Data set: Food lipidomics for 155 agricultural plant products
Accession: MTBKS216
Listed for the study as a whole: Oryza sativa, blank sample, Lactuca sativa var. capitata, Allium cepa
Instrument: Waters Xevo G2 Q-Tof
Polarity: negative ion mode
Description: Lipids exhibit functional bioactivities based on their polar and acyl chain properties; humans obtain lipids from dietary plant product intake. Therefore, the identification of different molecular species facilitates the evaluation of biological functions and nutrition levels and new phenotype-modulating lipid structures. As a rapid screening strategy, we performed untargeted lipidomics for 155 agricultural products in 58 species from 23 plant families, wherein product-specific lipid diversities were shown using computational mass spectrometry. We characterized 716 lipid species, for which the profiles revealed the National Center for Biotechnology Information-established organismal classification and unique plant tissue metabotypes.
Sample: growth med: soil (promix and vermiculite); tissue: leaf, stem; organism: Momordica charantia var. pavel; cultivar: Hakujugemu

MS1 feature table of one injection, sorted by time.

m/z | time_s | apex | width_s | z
1418.901 | 409 | 2.1e2 | 1 | -
142.882 | 410 | 5.9e2 | 2 | -
1033.790 | 410 | 7.3e2 | 3 | -
121.045 | 410 | 2.3e2 | 2 | -
937.522 | 411 | 4.4e2 | 2 | 1
694.454 | 411 | 3.4e2 | 5 | -
754.690 | 411 | 3.2e2 | 3 | -
905.696 | 411 | 2.9e2 | 3 | -
882.611 | 411 | 2.3e2 | 3 | -
869.612 | 411 | 4.0e2 | 1 | -
915.716 | 411 | 3.0e2 | 3 | -
505.506 | 411 | 2.4e2 | 3 | -
123.056 | 411 | 2.5e2 | 3 | -
525.486 | 412 | 5.2e2 | 4 | -
159.973 | 413 | 3.2e2 | 3 | -
756.447 | 413 | 3.0e2 | 6 | -
1446.959 | 414 | 7.2e2 | 5 | 1
107.025 | 414 | 2.8e2 | 4 | -
160.842 | 414 | 2.6e2 | 2 | -
845.712 | 415 | 6.6e2 | 4 | 1
199.806 | 415 | 4.8e2 | 6 | -
1420.953 | 415 | 2.5e2 | 4 | -
763.592 | 415 | 2.3e2 | 4 | -
868.607 | 415 | 7.4e2 | 10 | -
783.687 | 415 | 3.3e2 | 2 | -
693.459 | 415 | 5.9e2 | 2 | 1
908.696 | 415 | 2.6e2 | 2 | -
485.274 | 415 | 2.4e2 | 1 | -
864.629 | 416 | 5.4e2 | 3 | -
870.624 | 416 | 3.2e2 | 2 | -
881.675 | 416 | 3.8e2 | 2 | -
1441.922 | 416 | 2.7e2 | 7 | 1
938.543 | 416 | 2.6e2 | 6 | -
219.845 | 416 | 4.8e2 | 3 | -
869.601 | 416 | 4.2e2 | 3 | -
697.490 | 416 | 3.0e2 | 2 | -
754.440 | 417 | 2.9e2 | 2 | -
734.453 | 417 | 2.6e2 | 1 | -
766.703 | 417 | 3.2e2 | 2 | -
144.921 | 417 | 2.1e2 | 2 | -
881.690 | 417 | 2.0e2 | 1 | -
1420.934 | 417 | 3.3e2 | 1 | -
121.044 | 417 | 2.8e2 | 2 | -
951.510 | 417 | 2.3e2 | 2 | -
101.935 | 417 | 2.0e2 | 6 | -
937.561 | 417 | 5.4e2 | 2 | -
672.480 | 418 | 3.9e2 | 4 | -
1446.944 | 418 | 6.9e2 | 7 | -
894.685 | 418 | 4.6e2 | 3 | -
1419.931 | 418 | 3.0e2 | 4 | -
136.052 | 418 | 2.9e2 | 3 | -
691.436 | 418 | 7.4e2 | 12 | -
1444.925 | 418 | 5.4e2 | 2 | -
756.474 | 418 | 2.6e2 | 3 | -
939.543 | 418 | 2.1e2 | 3 | -
1396.922 | 419 | 3.4e2 | 6 | -
1061.819 | 419 | 2.6e2 | 2 | -
871.621 | 419 | 2.3e2 | 2 | -
159.978 | 419 | 3.0e2 | 5 | -
937.532 | 420 | 5.0e2 | 4 | 1
1059.804 | 420 | 4.5e2 | 4 | -
123.056 | 420 | 3.3e2 | 5 | -
1420.936 | 420 | 3.2e2 | 2 | -
1445.954 | 420 | 7.5e2 | 5 | -
299.202 | 420 | 3.8e2 | 2 | -
883.712 | 420 | 2.8e2 | 2 | -
692.448 | 420 | 2.6e2 | 3 | -
134.894 | 420 | 2.1e2 | 6 | -
672.471 | 421 | 5.5e2 | 2 | -
320.713 | 421 | 2.6e2 | 2 | -
1421.935 | 421 | 2.6e2 | 3 | -
732.440 | 421 | 2.6e2 | 4 | -
697.481 | 421 | 2.5e2 | 2 | -
101.934 | 421 | 2.4e2 | 2 | -
320.718 | 421 | 3.0e2 | 4 | -
895.692 | 422 | 2.4e2 | 1 | -
870.622 | 422 | 2.4e2 | 3 | -
695.466 | 422 | 6.3e2 | 6 | -
868.601 | 422 | 4.8e2 | 3 | -
1443.919 | 422 | 3.1e2 | 3 | 1
137.012 | 422 | 2.7e2 | 3 | -
882.694 | 422 | 6.6e2 | 6 | 1
692.432 | 422 | 3.6e2 | 4 | -
322.714 | 422 | 2.9e2 | 1 | -
1417.890 | 422 | 2.1e2 | 2 | -
1421.959 | 423 | 3.5e2 | 2 | -
1395.950 | 423 | 3.8e2 | 5 | -
159.976 | 424 | 3.1e2 | 1 | -
938.536 | 424 | 3.7e2 | 2 | -
573.535 | 424 | 3.7e2 | 3 | -
1441.906 | 424 | 3.2e2 | 2 | 1
148.048 | 424 | 2.7e2 | 2 | -
840.571 | 424 | 3.0e2 | 2 | 1
768.704 | 424 | 2.8e2 | 2 | -
219.847 | 424 | 3.6e2 | 4 | -
485.283 | 424 | 2.3e2 | 2 | -
951.516 | 424 | 2.2e2 | 2 | -
670.448 | 425 | 5.2e2 | 7 | -
940.721 | 425 | 3.3e2 | 2 | -
754.431 | 425 | 3.2e2 | 6 | 1
896.635 | 425 | 2.9e2 | 1 | -
868.608 | 426 | 6.9e2 | 4 | -
1421.943 | 426 | 3.4e2 | 3 | -
1445.949 | 426 | 5.6e2 | 2 | -
573.521 | 426 | 5.4e2 | 3 | -
939.735 | 426 | 4.0e2 | 2 | -
1448.972 | 426 | 3.7e2 | 4 | -
1421.973 | 426 | 3.4e2 | 4 | -
698.487 | 426 | 2.2e2 | 2 | -
1447.951 | 426 | 6.4e2 | 7 | -
1395.921 | 426 | 4.4e2 | 2 | -
199.804 | 426 | 3.8e2 | 7 | -
699.486 | 426 | 3.1e2 | 3 | -
1397.917 | 426 | 2.4e2 | 2 | -
732.444 | 427 | 2.6e2 | 3 | -
159.895 | 427 | 3.3e2 | 1 | -
734.463 | 427 | 2.9e2 | 1 | -
673.466 | 427 | 2.3e2 | 2 | -
1396.934 | 428 | 3.0e2 | 4 | -
485.279 | 428 | 2.3e2 | 1 | -
1449.968 | 428 | 4.1e2 | 2 | -
1423.949 | 428 | 2.2e2 | 2 | -
896.642 | 428 | 2.1e2 | 2 | -
694.447 | 428 | 4.6e2 | 5 | -
789.404 | 428 | 3.0e2 | 2 | -
870.622 | 428 | 3.0e2 | 4 | -
794.620 | 428 | 5.1e2 | 5 | -
219.844 | 428 | 2.8e2 | 3 | -
148.052 | 428 | 2.7e2 | 2 | -
937.526 | 429 | 5.8e2 | 3 | 1
696.472 | 429 | 2.9e2 | 3 | -
756.448 | 429 | 2.4e2 | 6 | -
432.627 | 429 | 2.2e2 | 2 | -
795.621 | 429 | 3.2e2 | 2 | -
146.965 | 429 | 2.4e2 | 5 | -
142.883 | 430 | 3.9e2 | 4 | -
697.479 | 430 | 4.0e2 | 4 | -
1396.946 | 430 | 2.5e2 | 3 | -
127.054 | 430 | 4.1e2 | 2 | -
134.036 | 430 | 2.9e2 | 5 | -
692.433 | 431 | 4.0e2 | 3 | -
125.033 | 431 | 3.5e2 | 1 | -
221.841 | 431 | 3.1e2 | 4 | -
144.883 | 431 | 2.9e2 | 2 | -
757.449 | 431 | 2.2e2 | 1 | -
841.584 | 431 | 2.0e2 | 3 | -
670.457 | 431 | 7.4e2 | 10 | -
1421.937 | 431 | 2.1e2 | 3 | 1
137.006 | 431 | 2.1e2 | 2 | -
733.446 | 431 | 2.0e2 | 3 | -
199.807 | 431 | 6.3e2 | 3 | -
695.466 | 431 | 6.2e2 | 8 | -
148.053 | 432 | 2.9e2 | 3 | -
320.712 | 432 | 2.2e2 | 3 | -
1447.968 | 432 | 3.8e2 | 2 | 1
681.551 | 432 | 3.4e2 | 2 | -
124.052 | 432 | 2.1e2 | 2 | -
144.923 | 432 | 2.0e2 | 6 | -
219.845 | 433 | 5.9e2 | 1 | -
123.052 | 433 | 3.5e2 | 2 | -
136.051 | 433 | 3.2e2 | 2 | -
696.474 | 433 | 2.5e2 | 2 | -
940.512 | 433 | 2.1e2 | 1 | -
694.460 | 433 | 7.1e2 | 2 | -
199.803 | 433 | 4.2e2 | 3 | -
1396.961 | 433 | 2.8e2 | 2 | -
673.475 | 433 | 2.1e2 | 4 | -
144.881 | 433 | 6.3e2 | 3 | -
732.432 | 433 | 2.8e2 | 5 | -
840.572 | 433 | 2.5e2 | 8 | -
868.596 | 434 | 6.4e2 | 3 | -
1445.952 | 434 | 3.8e2 | 3 | -
162.839 | 434 | 2.1e2 | 4 | -
1442.906 | 434 | 4.1e2 | 2 | -
110.038 | 434 | 2.2e2 | 2 | -
106.041 | 434 | 3.2e2 | 4 | -
1421.957 | 434 | 2.6e2 | 2 | -
938.525 | 435 | 3.2e2 | 2 | -
148.055 | 435 | 2.2e2 | 4 | -
932.723 | 435 | 5.8e2 | 2 | -
1446.949 | 435 | 2.0e2 | 2 | -
937.544 | 436 | 3.7e2 | 3 | -
137.009 | 436 | 2.7e2 | 2 | -
485.284 | 436 | 2.4e2 | 2 | -
959.729 | 436 | 3.1e2 | 2 | 1
934.722 | 436 | 2.3e2 | 2 | -
146.963 | 436 | 2.1e2 | 2 | -
756.447 | 436 | 2.2e2 | 5 | -
110.041 | 436 | 2.1e2 | 2 | -
698.487 | 437 | 2.5e2 | 3 | -
1421.939 | 437 | 2.4e2 | 3 | -
692.444 | 437 | 2.4e2 | 3 | -
931.707 | 437 | 7.7e2 | 5 | -
219.848 | 437 | 3.9e2 | 2 | -
1397.928 | 437 | 2.9e2 | 1 | -
101.933 | 437 | 2.7e2 | 3 | -
1445.961 | 437 | 2.1e2 | 1 | -
958.733 | 438 | 4.0e2 | 2 | -
944.764 | 438 | 3.4e2 | 2 | -
180.840 | 438 | 7.4e2 | 4 | -
134.033 | 438 | 2.9e2 | 2 | -
182.837 | 438 | 2.4e2 | 3 | -
933.722 | 438 | 3.8e2 | 1 | -
299.202 | 438 | 5.2e2 | 3 | -
938.535 | 438 | 4.4e2 | 3 | -
697.478 | 438 | 3.9e2 | 2 | -
199.805 | 439 | 4.0e2 | 2 | -
754.428 | 439 | 3.5e2 | 3 | -
187.940 | 439 | 2.4e2 | 2 | -
1423.956 | 439 | 2.9e2 | 3 | -
1397.949 | 439 | 2.4e2 | 2 | -
937.531 | 439 | 4.1e2 | 8 | -
672.470 | 439 | 3.7e2 | 3 | -
322.720 | 439 | 3.7e2 | 2 | -
733.447 | 439 | 3.5e2 | 2 | 1
692.433 | 439 | 3.1e2 | 5 | -
840.551 | 439 | 2.4e2 | 2 | -
137.034 | 439 | 2.1e2 | 2 | -
1449.980 | 439 | 2.2e2 | 2 | -
868.606 | 440 | 5.0e2 | 3 | -
694.457 | 440 | 3.9e2 | 1 | -
696.465 | 440 | 3.2e2 | 3 | -
1398.953 | 440 | 2.5e2 | 1 | -
139.053 | 440 | 2.9e2 | 1 | -
106.038 | 440 | 2.5e2 | 2 | -
1447.919 | 440 | 2.3e2 | 2 | -
148.050 | 440 | 2.8e2 | 1 | -
1446.946 | 440 | 2.6e2 | 2 | 1
533.525 | 440 | 4.9e2 | 1 | 1
320.717 | 440 | 3.8e2 | 2 | -
670.447 | 441 | 5.3e2 | 4 | -
160.844 | 441 | 2.1e2 | 1 | -
1398.930 | 441 | 3.8e2 | 1 | -
121.043 | 441 | 2.8e2 | 3 | -
139.006 | 441 | 2.0e2 | 2 | -
219.840 | 441 | 2.8e2 | 2 | -
939.538 | 441 | 2.3e2 | 4 | -
692.443 | 441 | 3.2e2 | 3 | -
123.053 | 441 | 3.0e2 | 2 | -
699.499 | 441 | 2.7e2 | 2 | -
755.433 | 441 | 2.1e2 | 2 | -
869.606 | 442 | 3.3e2 | 2 | -
697.485 | 442 | 3.2e2 | 3 | -
136.050 | 442 | 2.7e2 | 4 | -
694.446 | 442 | 6.3e2 | 3 | -
299.206 | 442 | 4.1e2 | 4 | -
587.474 | 442 | 3.5e2 | 2 | -
673.464 | 442 | 2.4e2 | 3 | -
134.037 | 443 | 3.8e2 | 2 | -
219.848 | 443 | 2.8e2 | 2 | -
320.713 | 443 | 5.1e2 | 2 | -
124.055 | 443 | 3.0e2 | 1 | -
691.435 | 443 | 6.8e2 | 2 | -
106.044 | 444 | 3.5e2 | 2 | -
754.423 | 444 | 3.1e2 | 2 | -
673.481 | 444 | 2.0e2 | 1 | -
136.052 | 445 | 2.9e2 | 2 | -
692.429 | 445 | 5.7e2 | 1 | -
322.717 | 445 | 2.6e2 | 3 | -
697.502 | 445 | 2.0e2 | 3 | -
756.447 | 445 | 3.6e2 | 3 | -
699.489 | 445 | 2.8e2 | 2 | -
1447.975 | 445 | 2.5e2 | 2 | 1
695.455 | 445 | 5.6e2 | 3 | -
142.875 | 445 | 3.4e2 | 2 | -
219.848 | 445 | 2.6e2 | 2 | -
800.548 | 445 | 2.4e2 | 2 | -
869.609 | 446 | 3.4e2 | 2 | -
109.039 | 446 | 6.2e2 | 3 | -
123.056 | 446 | 3.1e2 | 3 | -
159.980 | 446 | 2.7e2 | 5 | -
320.718 | 446 | 3.4e2 | 4 | -
1285.909 | 446 | 2.7e2 | 2 | -
134.034 | 447 | 2.4e2 | 2 | -
182.861 | 447 | 2.4e2 | 2 | -
221.842 | 447 | 4.0e2 | 3 | -
299.205 | 448 | 5.9e2 | 4 | -
318.710 | 448 | 2.5e2 | 4 | -
800.530 | 448 | 2.7e2 | 2 | -
951.525 | 448 | 2.4e2 | 3 | -
322.711 | 448 | 2.3e2 | 4 | -
144.882 | 449 | 3.9e2 | 14 | -
142.884 | 449 | 3.5e2 | 4 | -
257.817 | 449 | 2.1e2 | 2 | -
840.591 | 449 | 2.1e2 | 1 | -
868.607 | 450 | 4.9e2 | 3 | -
136.052 | 450 | 4.4e2 | 3 | -
219.848 | 450 | 4.1e2 | 3 | -
938.530 | 450 | 4.0e2 | 3 | -
956.754 | 450 | 3.7e2 | 4 | -
106.040 | 450 | 4.0e2 | 1 | -
159.978 | 450 | 3.6e2 | 3 | -
754.414 | 450 | 3.5e2 | 3 | -
937.539 | 450 | 4.9e2 | 6 | -
696.473 | 450 | 3.2e2 | 6 | -
869.610 | 450 | 2.7e2 | 3 | -
1450.969 | 450 | 2.1e2 | 2 | -
697.484 | 451 | 3.6e2 | 2 | 1
319.227 | 451 | 2.2e2 | 1 | -
734.453 | 451 | 2.2e2 | 1 | -
955.759 | 451 | 6.2e2 | 4 | -
320.718 | 451 | 2.5e2 | 2 | -
957.755 | 451 | 2.2e2 | 2 | -
976.824 | 451 | 2.1e2 | 2 | -
967.754 | 452 | 4.6e2 | 3 | 1
672.483 | 452 | 3.6e2 | 2 | -
694.464 | 452 | 3.5e2 | 6 | -
670.454 | 452 | 6.9e2 | 3 | -
136.052 | 452 | 3.0e2 | 3 | -
672.461 | 453 | 5.2e2 | 2 | -
106.040 | 453 | 3.0e2 | 1 | -
255.822 | 453 | 2.7e2 | 3 | -
322.714 | 454 | 3.1e2 | 2 | -
732.455 | 454 | 3.0e2 | 2 | -
938.567 | 454 | 2.2e2 | 3 | -
694.458 | 454 | 3.5e2 | 2 | -
868.603 | 455 | 4.2e2 | 12 | -
199.805 | 455 | 5.3e2 | 5 | -
182.833 | 455 | 2.4e2 | 2 | -
699.500 | 455 | 2.3e2 | 2 | -
219.843 | 456 | 5.5e2 | 2 | -
990.792 | 456 | 3.0e2 | 3 | -
754.418 | 456 | 2.4e2 | 3 | -
953.504 | 456 | 2.3e2 | 2 | -
951.528 | 457 | 4.9e2 | 1 | -
696.474 | 457 | 3.8e2 | 4 | -
1423.958 | 457 | 2.2e2 | 2 | -
937.532 | 457 | 6.0e2 | 2 | -
938.547 | 457 | 3.1e2 | 3 | -
121.037 | 457 | 4.0e2 | 1 | -
221.841 | 457 | 3.8e2 | 4 | -
146.963 | 457 | 3.4e2 | 3 | -
142.880 | 457 | 2.5e2 | 4 | -
159.977 | 457 | 2.2e2 | 1 | -
673.471 | 458 | 2.9e2 | 2 | -
124.051 | 458 | 2.7e2 | 5 | -
756.445 | 458 | 5.5e2 | 2 | -
219.845 | 458 | 4.8e2 | 3 | -
952.527 | 458 | 3.7e2 | 2 | -
800.549 | 458 | 2.6e2 | 5 | -
187.943 | 458 | 2.6e2 | 3 | -
300.207 | 458 | 2.1e2 | 4 | -
754.445 | 458 | 2.0e2 | 3 | -
697.477 | 458 | 5.7e2 | 4 | 1
672.471 | 458 | 5.2e2 | 4 | -
938.517 | 458 | 4.6e2 | 2 | -
732.450 | 458 | 3.6e2 | 4 | -
286.759 | 459 | 2.1e2 | 2 | -
101.934 | 459 | 4.8e2 | 2 | -
1288.967 | 459 | 3.3e2 | 2 | -
255.824 | 459 | 3.1e2 | 2 | -
142.884 | 459 | 2.7e2 | 3 | -
699.506 | 459 | 2.2e2 | 2 | -
869.609 | 459 | 6.2e2 | 1 | -
975.818 | 459 | 3.5e2 | 2 | -
692.431 | 459 | 2.7e2 | 2 | -
695.460 | 459 | 6.6e2 | 2 | 1
951.515 | 459 | 2.6e2 | 3 | 1
937.523 | 460 | 6.3e2 | 2 | -
953.516 | 460 | 5.1e2 | 2 | -
840.578 | 460 | 3.3e2 | 3 | -
734.457 | 460 | 2.6e2 | 1 | -
990.793 | 460 | 2.4e2 | 1 | -
142.880 | 461 | 2.7e2 | 3 | -
106.040 | 461 | 2.2e2 | 3 | -
199.808 | 461 | 5.1e2 | 15 | -
692.448 | 461 | 2.9e2 | 3 | -
840.595 | 461 | 2.8e2 | 3 | -
136.053 | 461 | 2.9e2 | 2 | -
673.474 | 461 | 2.8e2 | 3 | -
112.995 | 462 | 2.4e2 | 2 | -
695.469 | 462 | 6.5e2 | 2 | -
987.772 | 462 | 3.6e2 | 6 | -
693.444 | 462 | 7.0e2 | 2 | -
180.839 | 462 | 6.8e2 | 6 | -
134.035 | 462 | 4.1e2 | 2 | -
939.552 | 462 | 3.1e2 | 4 | -
320.713 | 462 | 2.6e2 | 3 | -
185.913 | 462 | 2.4e2 | 1 | -
124.049 | 462 | 2.7e2 | 3 | -
758.463 | 463 | 2.0e2 | 1 | -
961.746 | 463 | 6.7e2 | 3 | 1
257.822 | 463 | 2.0e2 | 2 | -
986.765 | 464 | 6.2e2 | 6 | -
187.941 | 464 | 2.9e2 | 1 | -
756.446 | 464 | 2.5e2 | 2 | -
112.998 | 464 | 2.4e2 | 1 | -
960.750 | 464 | 6.9e2 | 6 | -
746.600 | 464 | 3.8e2 | 4 | -
101.932 | 464 | 2.8e2 | 4 | -
127.051 | 464 | 2.3e2 | 3 | -
123.057 | 464 | 2.2e2 | 5 | -
672.463 | 464 | 4.9e2 | 3 | -
159.979 | 464 | 3.0e2 | 2 | -
187.942 | 465 | 3.5e2 | 1 | -
221.844 | 465 | 2.2e2 | 3 | -
159.976 | 465 | 3.1e2 | 2 | -
696.481 | 465 | 2.2e2 | 3 | -
199.803 | 466 | 3.7e2 | 4 | -
870.600 | 466 | 2.3e2 | 3 | -
